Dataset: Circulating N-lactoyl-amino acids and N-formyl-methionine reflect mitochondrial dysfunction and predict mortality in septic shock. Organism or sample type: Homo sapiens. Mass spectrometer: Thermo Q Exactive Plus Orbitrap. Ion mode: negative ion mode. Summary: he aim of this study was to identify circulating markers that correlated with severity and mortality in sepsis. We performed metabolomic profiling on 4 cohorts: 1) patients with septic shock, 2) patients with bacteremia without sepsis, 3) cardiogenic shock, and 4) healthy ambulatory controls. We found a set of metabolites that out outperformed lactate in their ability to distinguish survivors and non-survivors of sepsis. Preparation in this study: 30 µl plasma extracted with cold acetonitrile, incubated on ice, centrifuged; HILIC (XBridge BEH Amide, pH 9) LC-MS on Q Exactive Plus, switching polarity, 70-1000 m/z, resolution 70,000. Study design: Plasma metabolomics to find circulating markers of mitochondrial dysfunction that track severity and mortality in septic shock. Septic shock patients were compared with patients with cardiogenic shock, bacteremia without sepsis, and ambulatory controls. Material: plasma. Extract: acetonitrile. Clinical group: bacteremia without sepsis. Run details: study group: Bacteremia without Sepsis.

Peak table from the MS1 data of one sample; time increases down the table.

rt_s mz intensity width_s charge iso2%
346 416.053 1.4e5 8 - -
346 836.976 1.3e5 7 - -
347 116.972 9.2e5 36 - -
347 305.009 9.1e5 34 - -
347 141.035 8.5e5 15 - -
347 985.009 8.2e5 16 - -
347 223.011 8.0e5 36 - -
347 635.040 7.8e5 20 - -
347 127.997 7.7e5 13 - -
347 798.045 6.3e5 17 - -
347 537.017 5.7e5 22 - -
347 305.047 4.8e5 33 - -
347 469.064 4.7e5 32 - -
347 534.017 4.2e5 24 - -
347 76.257 3.4e5 34 - -
347 619.020 3.4e5 32 - -
347 387.276 3.4e5 7 - -
347 469.057 3.3e5 20 - -
347 321.080 3.0e5 9 - -
347 174.037 2.5e5 11 - -
347 280.979 2.2e5 24 - -
347 469.363 2.0e5 7 - -
347 122.025 1.8e5 15 - -
347 289.012 1.5e5 6 - -
347 261.059 1.4e5 7 - -
348 305.005 1.1e6 34 - -
348 141.034 9.2e5 6 - -
348 141.000 6.7e5 9 - -
348 141.040 6.7e5 9 - -
348 223.005 3.3e5 10 - -
348 386.993 3.1e5 31 - -
348 873.985 2.7e5 11 - -
348 362.982 2.0e5 31 - -
348 635.963 1.1e5 8 - -
350 141.008 1.1e6 22 - -
350 82.003 9.4e5 14 - -
350 140.998 8.7e5 14 - -
350 386.772 3.0e5 31 - -
351 246.042 5.0e5 6 - -
351 304.850 4.4e5 15 - -
351 616.497 3.4e5 9 - -
351 444.985 1.4e5 24 - -
352 565.136 9.6e5 5 - -
352 505.115 6.3e5 6 - -
352 304.845 5.6e5 24 - -
352 222.909 4.6e5 24 - -
352 891.025 4.5e5 7 - -
352 164.039 4.1e5 5 - -
352 862.003 3.6e5 13 - -
352 121.044 3.4e5 6 - -
352 384.115 3.4e5 6 - -
352 587.118 3.1e5 3 - -
352 616.019 2.6e5 30 - -
352 932.025 2.6e5 9 - -
352 768.522 2.6e5 7 - -
352 838.044 2.5e5 18 - -
352 374.015 2.2e5 15 - -
352 636.043 1.7e5 6 - -
352 140.009 1.7e5 23 - -
352 82.114 1.5e5 6 - -
352 88.563 9.7e4 18 - -
353 209.004 9.2e5 36 - -
353 961.047 7.0e5 20 - -
353 70.340 6.3e5 18 - -
353 487.178 5.9e5 5 - -
353 79.451 3.1e5 11 - -
353 117.019 3.1e5 9 - -
353 686.018 2.4e5 18 - -
353 189.088 1.6e5 5 - -
353 263.097 1.5e5 6 - -
353 124.999 1.4e5 18 - -
353 691.194 1.1e5 17 - -
354 128.035 1.3e6 7 - -
354 495.056 1.3e6 6 - -
354 210.050 9.5e5 6 - -
354 801.087 9.4e5 6 1 -
354 577.059 7.6e5 6 - -
354 477.119 7.4e5 5 - -
354 395.116 6.9e5 3 - -
354 743.045 6.2e5 6 - -
354 661.042 5.7e5 6 - -
354 825.048 4.5e5 7 - -
354 228.062 4.4e5 5 - -
354 883.089 3.7e5 5 - -
354 723.128 3.3e5 5 - -
354 659.063 3.1e5 5 - -
354 579.039 2.8e5 7 - -
354 125.036 2.4e5 5 - -
355 195.051 1.2e6 8 - -
355 356.165 4.0e5 7 - -
355 422.137 3.1e5 6 - -
355 920.046 3.0e5 16 - -
355 109.041 2.1e5 16 - -
355 554.040 2.1e5 20 - -
355 238.076 2.1e5 10 - -
355 141.047 1.8e5 23 - -
356 318.069 8.4e5 8 - -
356 258.047 7.2e5 8 - -
356 141.003 6.0e5 34 - -
356 400.072 6.0e5 7 - -
